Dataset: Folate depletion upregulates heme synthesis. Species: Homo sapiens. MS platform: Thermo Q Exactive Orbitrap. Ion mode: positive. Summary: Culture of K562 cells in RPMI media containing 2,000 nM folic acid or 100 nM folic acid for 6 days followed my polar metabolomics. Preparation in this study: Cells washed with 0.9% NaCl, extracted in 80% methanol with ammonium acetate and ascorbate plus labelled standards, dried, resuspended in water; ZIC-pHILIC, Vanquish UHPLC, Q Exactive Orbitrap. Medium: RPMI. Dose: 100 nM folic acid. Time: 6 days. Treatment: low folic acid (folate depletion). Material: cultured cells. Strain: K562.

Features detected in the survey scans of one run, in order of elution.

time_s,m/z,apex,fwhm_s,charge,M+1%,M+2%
449,478.113,1.5e6,15,1,20,-
449,334.077,5.1e5,19,-,-,-
449,316.066,4.3e5,19,-,-,-
449,402.144,4.2e5,13,-,-,-
449,312.083,3.5e5,17,-,-,-
449,294.082,3.1e5,17,-,-,-
449,243.028,2.3e5,15,-,-,-
449,251.008,2.2e5,11,-,-,-
449,214.035,2.1e5,17,-,-,-
449,272.088,2.1e5,19,-,-,-
449,130.159,2.0e5,100,-,-,-
449,182.089,2.0e5,11,-,-,-
449,118.065,1.9e5,17,-,-,-
449,235.030,1.7e5,9,-,-,-
449,163.006,1.6e5,9,-,-,-
449,314.051,1.5e5,19,-,-,-
449,209.056,1.4e5,19,-,-,-
449,297.108,1.3e5,15,-,-,-
449,208.082,1.2e5,13,-,-,-
449,248.090,1.2e5,13,-,-,-
449,663.454,1.0e5,45,-,-,-
450,308.091,6.7e5,11,-,-,-
451,229.155,1.4e6,15,1,11,-
451,145.100,1.2e6,13,-,-,-
451,273.108,1.2e6,15,1,13,-
451,174.085,1.1e6,13,-,-,-
451,188.102,8.0e5,13,-,-,-
451,243.098,5.9e5,22,-,-,-
451,330.073,5.6e5,13,-,-,-
451,238.073,4.6e5,13,-,-,-
451,190.071,4.2e5,19,-,-,-
451,424.139,3.4e5,15,-,-,-
451,130.068,3.1e5,15,-,-,-
451,121.065,2.8e5,17,-,-,-
451,263.124,2.5e5,17,-,-,-
451,142.096,2.5e5,15,-,-,-
451,250.164,2.3e5,17,-,-,-
451,127.076,2.2e5,15,-,-,-
451,878.486,2.2e5,9,-,-,-
451,331.077,2.2e5,15,-,-,-
451,124.025,2.0e5,17,-,-,-
451,265.010,1.9e5,13,-,-,-
451,364.117,1.8e5,9,-,-,-
451,91.054,1.6e5,17,-,-,-
451,137.060,1.4e5,13,-,-,-
451,328.124,1.4e5,13,-,-,-
451,233.077,1.3e5,13,-,-,-
451,224.055,1.2e5,32,-,-,-
451,292.034,1.1e5,13,-,-,-
451,289.055,1.0e5,17,-,-,-
453,217.082,1.2e6,17,1,8,-
453,369.114,5.1e5,19,-,-,-
453,343.234,4.8e5,19,-,-,-
453,245.113,2.5e5,24,-,-,-
453,301.053,1.9e5,19,-,-,-
453,172.121,1.9e5,13,-,-,-
453,305.050,1.8e5,11,-,-,-
453,394.098,1.7e5,22,-,-,-
453,264.012,1.4e5,13,-,-,-
453,290.135,1.3e5,17,-,-,-
453,252.108,1.0e5,26,-,-,-
453,347.059,1.0e5,19,-,-,-
455,242.030,1.4e6,17,1,7,-
455,157.061,1.3e6,17,1,7,-
455,257.077,1.2e6,17,1,11,-
455,354.103,8.9e5,35,1,12,-
455,374.070,6.0e5,17,-,-,-
455,139.050,3.3e5,17,-,-,-
455,209.045,3.0e5,26,-,-,-
455,330.093,1.8e5,22,-,-,-
455,132.102,1.8e5,28,-,-,-
455,878.654,1.6e5,11,-,-,-
455,315.119,1.5e5,17,-,-,-
455,146.081,1.5e5,35,-,-,-
455,197.053,1.3e5,11,-,-,-
455,322.077,1.1e5,28,-,-,-
457,271.045,7.4e5,15,1,12,-
457,153.066,5.3e5,15,-,-,-
457,143.082,4.0e5,32,-,-,-
457,213.040,2.5e5,17,-,-,-
457,349.070,2.2e5,20,-,-,-
457,393.093,1.7e5,17,-,-,-
457,246.061,1.3e5,26,-,-,-
457,148.097,1.2e5,15,-,-,-
457,301.103,1.2e5,15,-,-,-
457,350.109,1.1e5,15,-,-,-
457,109.101,1.0e5,43,-,-,-
460,260.076,4.9e5,41,-,-,-
460,200.056,4.1e5,26,-,-,-
460,231.050,3.0e5,15,-,-,-
460,317.098,2.7e5,20,-,-,-
460,296.098,2.7e5,19,-,-,-
460,236.077,2.3e5,17,-,-,-
460,243.061,2.0e5,17,-,-,-
460,266.087,1.7e5,15,-,-,-
460,316.103,1.6e5,15,-,-,-
460,281.063,1.4e5,20,-,-,-
460,222.037,1.2e5,9,-,-,-
460,199.035,1.2e5,17,-,-,-
460,289.103,1.2e5,28,-,-,-
460,323.051,1.2e5,15,-,-,-
460,285.071,1.2e5,22,-,-,-
460,277.180,1.1e5,37,-,-,-
460,226.119,1.1e5,26,-,-,-
460,397.146,1.0e5,9,-,-,-
462,252.071,8.7e5,13,-,-,-
462,273.001,4.0e5,13,-,-,-
462,235.045,3.9e5,13,-,-,-
462,280.103,3.3e5,11,-,-,-
462,235.129,2.8e5,15,-,-,-
462,144.029,2.3e5,17,-,-,-
462,329.098,1.8e5,20,-,-,-
462,250.051,1.7e5,15,-,-,-
462,239.078,1.7e5,15,-,-,-
462,154.050,1.4e5,20,-,-,-
462,155.034,1.4e5,13,-,-,-
462,251.000,1.4e5,73,-,-,-
462,132.066,1.2e5,26,-,-,-
462,251.988,1.2e5,17,-,-,-
462,100.039,1.1e5,48,-,-,-
462,284.088,1.1e5,17,-,-,-
462,117.070,1.1e5,22,-,-,-
464,202.071,1.3e6,15,1,10,-
464,274.103,1.1e6,15,1,9,-
464,148.061,4.2e5,22,-,-,-
464,177.087,3.2e5,17,-,-,-
464,191.103,2.7e5,13,-,-,-
464,339.264,2.6e5,43,-,-,-
464,284.197,2.2e5,45,-,-,-
464,230.114,2.2e5,20,-,-,-
464,188.056,1.6e5,17,-,-,-
464,174.040,1.4e5,35,-,-,-
464,217.034,1.4e5,13,-,-,-
464,193.082,1.4e5,13,-,-,-
464,233.063,1.4e5,9,-,-,-
464,227.103,1.3e5,26,-,-,-
464,155.107,1.3e5,43,-,-,-
464,449.039,1.3e5,22,-,-,-
464,288.119,1.2e5,13,-,-,-
466,236.014,7.1e5,28,-,-,-
466,366.133,6.5e5,13,1,16,-
466,302.136,2.1e5,17,-,-,-
466,112.112,1.9e5,33,-,-,-
466,147.169,1.9e5,33,-,-,-
466,279.071,1.6e5,30,-,-,-
466,380.149,1.2e5,13,-,-,-
466,308.061,1.1e5,15,-,-,-
468,90.038,1.2e6,7,-,-,-
468,264.108,1.1e6,15,1,13,-
468,89.038,3.3e5,7,-,-,-
468,226.035,3.1e5,13,-,-,-
468,405.570,2.8e5,15,-,-,-
468,205.082,2.1e5,17,-,-,-
468,204.098,2.0e5,15,-,-,-
468,179.057,1.5e5,17,-,-,-
468,222.085,1.2e5,17,-,-,-
471,212.056,9.8e5,17,1,10,-
471,810.134,5.0e5,17,1,34,-
471,246.097,3.3e5,17,-,-,-
473,90.032,5.4e5,15,-,-,-
473,111.017,5.1e5,15,-,-,-
473,134.093,1.3e5,11,-,-,-
475,385.129,1.5e6,13,1,14,-
475,337.103,1.1e6,20,1,17,-
475,141.114,6.6e5,13,-,-,-
475,277.103,6.2e5,17,1,13,13
475,89.037,5.2e5,11,-,-,-
475,91.039,3.2e5,13,-,-,-
475,365.082,2.7e5,17,-,-,-
475,168.066,2.5e5,22,-,-,-
475,312.048,2.1e5,13,-,-,-
475,89.012,1.6e5,13,-,-,-
475,194.041,1.5e5,13,-,-,-
475,305.077,1.3e5,13,-,-,-
475,170.140,1.2e5,13,-,-,-
475,261.061,1.2e5,13,-,-,-
477,230.186,5.1e5,22,-,-,-
477,198.089,4.2e5,13,-,-,-
477,89.032,3.7e5,9,-,-,-
477,213.124,2.8e5,97,-,-,-
477,141.030,2.5e5,24,-,-,-
477,89.038,2.3e5,13,-,-,-
477,182.093,1.5e5,35,-,-,-
477,136.062,1.3e5,28,-,-,-
477,221.113,1.3e5,15,-,-,-
477,262.056,1.2e5,41,-,-,-
477,214.180,1.2e5,48,-,-,-
477,402.067,1.1e5,13,-,-,-
479,147.022,9.4e5,15,-,-,-
479,261.083,2.0e5,9,-,-,-
479,262.105,1.6e5,13,-,-,-
479,197.053,1.5e5,11,-,-,-
479,156.049,1.0e5,13,-,-,-
481,173.092,8.6e5,17,-,-,-
481,195.038,5.8e5,17,-,-,-
481,215.223,5.6e5,19,-,-,-
481,304.066,5.0e5,15,-,-,-
481,244.129,4.3e5,17,-,-,-
481,166.045,1.7e5,9,-,-,-
481,220.118,1.4e5,11,-,-,-
